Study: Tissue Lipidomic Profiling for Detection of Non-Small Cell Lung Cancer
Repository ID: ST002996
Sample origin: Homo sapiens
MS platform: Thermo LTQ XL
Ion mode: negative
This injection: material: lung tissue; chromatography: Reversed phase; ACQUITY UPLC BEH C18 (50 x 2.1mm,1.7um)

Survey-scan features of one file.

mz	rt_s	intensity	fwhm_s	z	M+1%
118.0397	450	9.4e4	86	-	-
848.5446	450	7.2e4	9	-	-
189.0073	450	6.5e4	40	-	-
786.4537	451	1.1e5	33	-	-
244.0673	451	9.4e4	40	-	-
150.0298	451	7.0e4	34	-	-
209.0660	451	6.7e4	50	-	-
129.0180	452	5.8e5	93	-	-
111.0073	452	5.2e5	58	-	-
279.0527	452	3.1e5	35	-	-
881.6114	452	2.3e5	18	-	-
121.0394	452	2.1e5	13	-	-
351.0742	452	1.6e5	20	-	-
136.0504	452	1.1e5	23	-	-
192.0303	452	8.6e4	35	-	-
249.0418	452	8.3e4	30	-	-
890.5755	452	7.3e4	20	-	-
196.6339	452	5.8e4	24	-	-
325.0946	452	5.6e4	13	-	-
278.0928	453	2.8e5	35	-	-
380.0883	453	2.3e5	30	-	-
265.0564	453	1.4e5	44	-	-
225.0124	453	8.1e4	23	-	-
899.5660	453	6.7e4	29	-	-
164.0343	453	6.1e4	10	-	-
196.9097	453	5.9e4	10	-	-
325.0777	454	3.8e5	57	-	-
224.8030	454	3.3e5	35	-	-
145.0504	454	1.1e5	18	-	-
163.9072	454	1.0e5	33	-	-
176.0456	454	8.8e4	13	-	-
404.1046	454	8.2e4	29	-	-
289.0726	454	7.6e4	23	-	-
196.0620	454	7.6e4	43	-	-
377.0858	454	7.0e4	10	-	-
187.0616	454	6.7e4	20	-	-
145.0858	454	6.2e4	6	-	-
234.0416	454	5.7e4	14	-	-
790.5902	455	2.7e5	13	1	48
123.9007	455	1.3e5	29	-	-
